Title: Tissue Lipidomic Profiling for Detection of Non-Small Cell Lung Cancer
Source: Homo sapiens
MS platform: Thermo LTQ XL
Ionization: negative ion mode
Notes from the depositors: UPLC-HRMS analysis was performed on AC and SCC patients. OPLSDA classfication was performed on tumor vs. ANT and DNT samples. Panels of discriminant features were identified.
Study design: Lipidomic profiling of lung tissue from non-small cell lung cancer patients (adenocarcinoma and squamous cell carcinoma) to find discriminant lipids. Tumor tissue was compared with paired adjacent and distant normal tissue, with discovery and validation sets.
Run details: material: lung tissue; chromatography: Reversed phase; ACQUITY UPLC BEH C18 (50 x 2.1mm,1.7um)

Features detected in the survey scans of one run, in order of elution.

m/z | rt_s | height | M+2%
928.593 | 511 | 1.3e5 | -
222.042 | 511 | 8.9e4 | -
194.035 | 511 | 8.3e4 | -
353.270 | 511 | 7.6e4 | -
133.013 | 512 | 7.3e5 | -
909.608 | 512 | 1.7e5 | -
249.078 | 512 | 1.6e5 | -
950.599 | 512 | 1.0e5 | -
225.041 | 512 | 9.7e4 | -
144.065 | 512 | 9.5e4 | -
897.589 | 512 | 9.3e4 | -
205.051 | 512 | 8.4e4 | -
265.073 | 512 | 8.1e4 | -
215.893 | 512 | 7.1e4 | -
128.034 | 514 | 7.0e5 | -
758.535 | 514 | 1.4e5 | -
106.040 | 514 | 8.3e4 | -
186.066 | 514 | 7.4e4 | -
574.498 | 516 | 1.0e6 | 33
163.025 | 516 | 2.0e5 | -
136.014 | 516 | 1.7e5 | -
158.081 | 516 | 1.4e5 | -
197.046 | 516 | 1.1e5 | -
187.025 | 516 | 1.0e5 | -
118.040 | 516 | 8.8e4 | -
184.062 | 516 | 7.5e4 | -
601.517 | 517 | 1.3e6 | 8
759.517 | 517 | 5.2e5 | -
701.545 | 517 | 1.7e5 | -
700.909 | 517 | 7.1e4 | -
793.584 | 518 | 5.7e5 | -
134.864 | 518 | 1.0e5 | -
290.069 | 518 | 9.8e4 | -
136.050 | 518 | 8.3e4 | -
196.051 | 518 | 7.2e4 | -
890.585 | 519 | 4.3e5 | -
134.046 | 519 | 1.1e5 | -
171.066 | 519 | 9.1e4 | -
775.455 | 519 | 6.9e4 | -
145.003 | 519 | 6.9e4 | -
747.565 | 520 | 3.9e5 | -
931.613 | 520 | 1.9e5 | -
666.434 | 520 | 1.8e5 | -
219.045 | 520 | 1.0e5 | -
929.598 | 520 | 9.5e4 | -
132.055 | 520 | 7.5e4 | -
169.086 | 520 | 7.3e4 | -
193.051 | 520 | 7.2e4 | -
120.055 | 520 | 7.2e4 | -
633.558 | 521 | 7.8e5 | 10
650.548 | 521 | 1.6e5 | -
280.092 | 521 | 1.1e5 | -
117.019 | 521 | 1.0e5 | -
148.014 | 521 | 7.2e4 | -
841.616 | 523 | 2.6e5 | -
772.595 | 523 | 1.7e5 | -
278.057 | 523 | 1.2e5 | -
775.627 | 523 | 1.2e5 | -
130.086 | 523 | 1.0e5 | -
311.223 | 523 | 7.1e4 | -
126.904 | 525 | 6.8e5 | -
135.030 | 526 | 6.7e5 | -
957.630 | 526 | 5.9e5 | 16
156.056 | 526 | 9.4e4 | -
198.030 | 526 | 8.5e4 | -
150.055 | 526 | 7.6e4 | -
840.612 | 527 | 5.0e5 | -
1118.670 | 527 | 1.0e5 | -
965.616 | 527 | 9.9e4 | -
873.571 | 527 | 9.0e4 | -
297.244 | 527 | 8.7e4 | -
866.628 | 528 | 1.9e5 | -
702.546 | 528 | 1.0e5 | -
610.541 | 528 | 1.0e5 | -
690.509 | 529 | 7.1e5 | -
777.610 | 529 | 6.7e5 | -
164.071 | 529 | 1.0e5 | -
226.801 | 529 | 8.5e4 | -
191.010 | 529 | 7.9e4 | -
209.066 | 529 | 7.2e4 | -
660.559 | 529 | 6.9e4 | -
117.019 | 530 | 8.9e4 | -
201.041 | 530 | 6.9e4 | -
613.516 | 532 | 3.3e5 | -
664.513 | 532 | 1.9e5 | -
537.508 | 532 | 8.6e4 | -
131.070 | 532 | 7.5e4 | -
135.030 | 533 | 6.8e5 | -
691.512 | 533 | 3.4e5 | -
664.417 | 533 | 2.6e5 | -
586.498 | 533 | 1.9e5 | -
775.476 | 533 | 1.5e5 | -
225.041 | 533 | 8.8e4 | -
765.576 | 533 | 8.6e4 | -
341.126 | 533 | 7.4e4 | -
1117.667 | 535 | 1.6e5 | -
244.067 | 535 | 1.0e5 | -
131.035 | 535 | 9.7e4 | -
115.919 | 535 | 7.7e4 | -
149.046 | 535 | 7.6e4 | -
325.184 | 535 | 7.2e4 | -
678.434 | 535 | 6.9e4 | -
118.003 | 536 | 2.4e5 | -
628.553 | 536 | 1.2e5 | -
103.039 | 537 | 1.1e5 | -
191.636 | 537 | 8.0e4 | -
770.552 | 538 | 1.4e5 | -
207.030 | 538 | 9.0e4 | -
249.042 | 539 | 9.6e4 | -
339.200 | 541 | 9.0e4 | -
792.554 | 542 | 1.4e6 | 9
948.621 | 542 | 1.5e5 | -
118.028 | 542 | 6.9e4 | -
889.582 | 543 | 7.8e5 | -
789.473 | 543 | 3.2e5 | -
789.486 | 543 | 1.7e5 | -
859.536 | 543 | 9.5e4 | -
283.264 | 543 | 9.2e4 | -
1108.655 | 543 | 8.9e4 | -
152.995 | 546 | 1.1e5 | -
197.138 | 547 | 3.2e5 | -
1130.664 | 547 | 1.9e5 | -
787.954 | 547 | 1.4e5 | -
197.389 | 547 | 1.4e5 | -
790.477 | 547 | 6.9e4 | -
838.598 | 549 | 7.4e5 | -
622.542 | 549 | 1.1e5 | -
792.580 | 550 | 1.3e6 | 14
784.959 | 550 | 1.4e5 | -
775.607 | 550 | 1.2e5 | -
789.151 | 550 | 1.0e5 | -
788.449 | 551 | 2.9e5 | -
197.066 | 551 | 1.1e5 | -
117.019 | 551 | 8.1e4 | -
883.534 | 551 | 7.1e4 | -
687.578 | 552 | 8.3e4 | -
859.617 | 553 | 9.2e4 | -
816.569 | 555 | 5.4e5 | -
249.042 | 555 | 8.9e4 | -
741.527 | 555 | 6.9e4 | -
132.019 | 556 | 4.6e5 | -
686.573 | 556 | 1.6e5 | -
221.046 | 556 | 1.1e5 | -
868.606 | 556 | 9.7e4 | -
362.714 | 556 | 7.0e4 | -
775.594 | 558 | 2.1e5 | -
841.646 | 558 | 1.8e5 | -
738.508 | 558 | 8.3e4 | -
625.516 | 558 | 7.3e4 | -
704.562 | 558 | 6.9e4 | -
789.613 | 559 | 2.4e5 | -
193.051 | 559 | 7.2e4 | -
712.529 | 560 | 2.9e5 | -
800.558 | 560 | 1.4e5 | -
152.034 | 560 | 9.3e4 | -
799.548 | 560 | 8.4e4 | -
818.532 | 560 | 8.0e4 | -
176.046 | 560 | 7.4e4 | -
847.655 | 561 | 1.1e5 | -
145.003 | 561 | 8.8e4 | -
842.650 | 561 | 8.3e4 | -
787.940 | 561 | 8.1e4 | -
135.030 | 562 | 6.4e5 | -
766.587 | 563 | 5.0e5 | -
932.623 | 563 | 2.5e5 | -
248.058 | 563 | 1.3e5 | -
217.015 | 563 | 1.2e5 | -
821.640 | 563 | 1.1e5 | -
727.529 | 563 | 1.0e5 | -
840.575 | 565 | 1.1e6 | 12
912.600 | 565 | 2.3e5 | -
193.023 | 565 | 2.3e5 | -
924.620 | 565 | 2.1e5 | -
866.629 | 565 | 1.7e5 | -
899.602 | 565 | 1.3e5 | -
862.587 | 565 | 9.3e4 | -
815.630 | 565 | 8.6e4 | -
1084.658 | 565 | 8.3e4 | -
873.671 | 567 | 4.8e5 | -
229.025 | 567 | 1.2e5 | -
699.518 | 567 | 9.6e4 | -
163.014 | 568 | 8.5e4 | -
318.737 | 569 | 8.3e4 | -
135.030 | 570 | 6.3e5 | -
327.254 | 570 | 1.9e5 | -
122.031 | 570 | 7.6e4 | -
874.675 | 571 | 2.6e5 | -
814.597 | 571 | 2.6e5 | -
380.088 | 571 | 1.9e5 | -
748.569 | 571 | 1.4e5 | -
212.046 | 571 | 7.4e4 | -
174.012 | 572 | 1.9e5 | -
249.078 | 572 | 1.6e5 | -
382.088 | 572 | 1.3e5 | -
237.041 | 572 | 6.9e4 | -
816.613 | 574 | 7.7e5 | -
278.057 | 574 | 1.3e5 | -
231.931 | 576 | 5.1e5 | -
187.941 | 576 | 3.6e5 | -
278.093 | 576 | 2.9e5 | -
